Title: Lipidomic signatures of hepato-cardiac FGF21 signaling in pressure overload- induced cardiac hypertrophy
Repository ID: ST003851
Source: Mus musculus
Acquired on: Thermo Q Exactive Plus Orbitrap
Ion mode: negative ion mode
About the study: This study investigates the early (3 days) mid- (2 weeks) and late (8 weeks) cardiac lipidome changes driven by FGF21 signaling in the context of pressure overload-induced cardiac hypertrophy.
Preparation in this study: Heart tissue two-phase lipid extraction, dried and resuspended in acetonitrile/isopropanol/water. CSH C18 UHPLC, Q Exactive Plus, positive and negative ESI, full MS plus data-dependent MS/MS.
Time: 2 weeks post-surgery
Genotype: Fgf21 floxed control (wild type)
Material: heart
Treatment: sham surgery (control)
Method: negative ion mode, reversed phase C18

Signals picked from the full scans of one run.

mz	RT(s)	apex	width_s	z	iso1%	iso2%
230.9879	497	9.0e4	9	-	-	-
307.0024	497	6.9e4	66	-	-	-
212.9102	498	2.5e5	17	-	-	-
913.4545	498	2.4e5	13	1	52	-
233.0039	498	1.3e5	77	-	-	-
212.9973	498	9.3e4	8	-	-	-
395.0154	498	8.4e4	28	-	-	-
308.9981	498	8.3e4	26	-	-	-
284.9972	498	6.8e4	21	-	-	-
505.0119	498	6.6e4	21	-	-	-
215.8453	498	1.6e5	12	-	-	-
826.5624	498	1.3e5	20	-	-	-
417.0174	498	8.8e4	23	-	-	-
287.9040	498	8.6e4	12	-	-	-
314.8610	498	7.9e4	13	-	-	-
537.0183	498	7.6e4	22	-	-	-
220.9837	498	7.4e4	36	-	-	-
545.0258	498	7.3e4	35	-	-	-
216.9924	498	6.7e4	27	-	-	-
493.0310	498	6.6e4	24	-	-	-
226.9944	499	1.2e5	33	-	-	-
200.9972	499	1.2e5	27	-	-	-
199.8502	499	9.1e4	14	-	-	-
267.0065	499	8.7e4	57	-	-	-
385.0116	499	7.6e4	27	-	-	-
435.0081	499	6.8e4	21	-	-	-
204.9886	499	6.5e4	36	-	-	-
283.0013	500	1.2e5	19	-	-	-
180.9884	500	9.2e4	18	-	-	-
205.0086	500	7.5e4	34	-	-	-
403.0215	500	6.5e4	22	-	-	-
379.0207	501	6.8e4	14	-	-	-
342.8559	502	2.7e5	12	-	-	-
238.9945	502	7.2e4	38	-	-	-
332.8274	502	6.8e4	11	-	-	-
525.0194	502	6.4e4	26	-	-	-
453.0187	503	8.2e4	38	-	-	-
230.9879	503	7.3e4	10	-	-	-
343.8535	503	6.8e4	12	-	-	-
260.9994	503	6.1e4	24	-	-	-
341.8580	503	1.6e5	14	-	-	-
220.8868	503	9.0e4	19	-	-	-
356.9996	503	8.4e4	34	-	-	-
245.0042	503	8.1e4	8	-	-	-
276.9917	503	7.0e4	28	-	-	-
987.5278	503	6.9e4	5	1	61	-
212.9973	504	8.9e4	23	-	-	-
353.0049	504	7.7e4	21	-	-	-
499.0211	504	6.6e4	24	-	-	-
411.0101	504	6.5e4	9	-	-	-
180.9907	504	6.2e4	30	-	-	-
224.9969	504	6.1e4	23	-	-	-
332.9985	505	8.1e4	21	-	-	-
321.0182	505	8.1e4	65	-	-	-
297.1628	505	7.4e4	35	-	-	-
331.0029	505	7.0e4	22	-	-	-
527.0153	505	6.7e4	33	-	-	-
527.0351	505	6.4e4	20	-	-	-
397.0110	505	6.4e4	21	-	-	-
800.5479	505	1.4e5	16	-	-	-
423.0082	505	9.0e4	9	-	-	-
397.0310	505	8.4e4	30	-	-	-
154.9913	505	7.3e4	34	-	-	-
255.0261	505	6.7e4	33	-	-	-
913.5823	506	1.6e5	10	1	76	-
176.9971	506	9.7e4	23	-	-	-
371.0152	506	9.2e4	28	-	-	-
368.9998	506	8.9e4	30	-	-	-
340.8601	506	8.4e4	7	-	-	-
539.0349	506	7.3e4	63	-	-	-
253.0104	506	6.6e4	24	-	-	-
190.9928	506	6.5e4	27	-	-	-
195.0065	506	6.3e4	36	-	-	-
842.5922	507	1.3e5	9	1	67	-
511.0400	507	8.4e4	38	-	-	-
451.0026	507	7.8e4	36	-	-	-
611.0342	507	7.7e4	78	-	-	-
413.0060	507	7.5e4	26	-	-	-
183.0064	507	7.2e4	20	-	-	-
507.0285	507	6.5e4	34	-	-	-
315.0280	507	6.4e4	7	-	-	-
946.5807	507	1.6e5	18	-	-	-
387.0268	507	1.3e5	23	-	-	-
152.9957	507	9.9e4	39	-	-	-
281.0057	507	9.3e4	21	-	-	-
301.0120	507	7.6e4	27	-	-	-
473.0052	507	7.5e4	24	-	-	-
864.6134	508	2.2e5	9	1	44	-
1026.5239	508	2.1e5	11	-	-	-
479.0338	508	9.4e4	11	-	-	-
557.0255	508	7.7e4	57	-	-	-
639.0659	508	6.4e4	7	-	-	-
573.0375	508	6.1e4	33	-	-	-
887.5661	509	1.5e5	9	1	51	-
451.0392	509	1.0e5	21	-	-	-
202.9388	509	1.0e5	50	-	-	-
391.0022	509	9.6e4	25	-	-	-
515.0151	509	9.4e4	70	-	-	-
483.0089	509	8.4e4	7	-	-	-
485.0248	509	7.9e4	74	-	-	-
194.9234	509	7.2e4	25	-	-	-
203.9401	509	7.1e4	5	-	-	-
169.0858	509	6.8e4	31	-	-	-
575.0529	509	6.7e4	33	-	-	-
317.0069	509	6.5e4	13	-	-	-
567.0282	509	6.3e4	9	-	-	-
367.0205	509	6.3e4	20	-	-	-
477.0183	509	6.3e4	30	-	-	-
623.0346	509	6.3e4	25	-	-	-
493.0496	509	6.1e4	7	-	-	-
429.0371	509	8.9e4	65	-	-	-
347.0140	509	7.1e4	23	-	-	-
489.0380	509	7.1e4	19	-	-	-
545.0431	509	7.0e4	16	-	-	-
467.0340	509	7.0e4	26	-	-	-
206.9416	509	6.9e4	17	-	-	-
625.0312	509	6.6e4	4	-	-	-
687.0468	509	6.5e4	4	-	-	-
475.0220	509	6.4e4	8	-	-	-
635.0540	509	6.4e4	8	-	-	-
399.0270	509	6.3e4	24	-	-	-
429.0175	509	6.2e4	5	-	-	-
199.0015	509	6.2e4	9	-	-	-
697.0501	509	6.1e4	35	-	-	-
160.8914	510	1.4e5	16	-	-	-
198.9409	510	9.9e4	15	-	-	-
190.8874	510	8.4e4	44	-	-	-
617.0254	510	6.6e4	17	-	-	-
158.8919	511	9.1e4	32	-	-	-
377.0249	511	7.4e4	15	-	-	-
657.0570	511	7.1e4	40	-	-	-
347.0343	511	6.1e4	11	-	-	-
993.5740	511	2.0e5	16	-	-	-
204.9395	511	1.4e5	17	-	-	-
187.8877	511	7.1e4	4	-	-	-
821.5755	511	7.0e4	4	-	-	-
607.0223	511	6.9e4	15	-	-	-
213.0144	511	6.2e4	4	-	-	-
350.9892	511	6.1e4	8	-	-	-
162.8922	512	2.5e5	14	-	-	-
206.9718	512	1.6e5	6	-	-	-
159.8926	512	1.5e5	9	-	-	-
947.5813	512	1.2e5	10	-	-	-
156.8935	512	1.1e5	17	-	-	-
201.9399	512	1.1e5	13	-	-	-
1029.5263	512	1.0e5	22	-	-	-
672.4987	512	9.1e4	19	-	-	-
351.0456	512	8.0e4	20	-	-	-
629.0621	512	7.7e4	12	-	-	-
433.0485	512	7.7e4	28	-	-	-
252.9905	512	7.3e4	66	-	-	-
249.0154	512	6.4e4	11	-	-	-
870.4471	512	2.2e5	9	1	87	93
173.9250	512	1.9e5	13	-	-	-
341.0044	512	1.5e5	23	-	-	-
265.0105	512	1.2e5	7	-	-	-
245.0039	512	9.0e4	6	-	-	-
154.9729	512	7.3e4	6	-	-	-
266.9900	512	6.4e4	43	-	-	-
180.9723	513	1.6e5	9	-	-	-
819.5489	513	1.2e5	9	-	-	-
178.9767	513	1.0e5	16	-	-	-
541.0310	513	8.4e4	23	-	-	-
575.0164	513	8.3e4	17	-	-	-
161.8928	513	7.9e4	20	-	-	-
315.0078	513	7.0e4	36	-	-	-
822.4396	514	2.2e5	14	1	51	-
862.5623	514	1.5e5	11	-	-	-
877.7424	514	1.2e5	7	-	-	-
223.0194	514	8.5e4	72	-	-	-
603.0474	514	8.1e4	13	-	-	-
164.8943	514	7.6e4	50	-	-	-
239.0143	514	6.7e4	54	-	-	-
467.0144	514	6.6e4	35	-	-	-
547.0584	514	6.6e4	24	-	-	-
159.0650	514	6.4e4	12	-	-	-
816.5558	514	1.1e5	11	-	-	-
932.5436	514	1.1e5	13	-	-	-
519.0270	514	1.0e5	74	-	-	-
545.0255	514	7.0e4	20	-	-	-
461.0065	514	6.7e4	13	-	-	-
883.6055	515	1.8e5	10	-	-	-
509.0245	515	1.1e5	3	-	-	-
870.5609	515	1.0e5	10	-	-	-
715.5658	515	7.7e4	11	-	-	-
491.0342	515	7.3e4	59	-	-	-
183.0064	515	6.7e4	38	-	-	-
869.5693	516	1.3e5	13	-	-	-
185.0020	516	8.8e4	10	-	-	-
267.0099	516	8.0e4	9	-	-	-
503.0157	516	7.3e4	25	-	-	-
245.0038	516	7.3e4	7	-	-	-
200.9392	516	7.2e4	36	-	-	-
295.0014	516	6.5e4	32	-	-	-
557.0622	516	6.2e4	9	-	-	-
895.5822	516	1.4e5	11	-	-	-
469.0297	516	1.1e5	49	-	-	-
994.5743	516	9.9e4	13	-	-	-
862.5985	516	8.7e4	8	-	-	-
659.0533	516	6.1e4	10	-	-	-
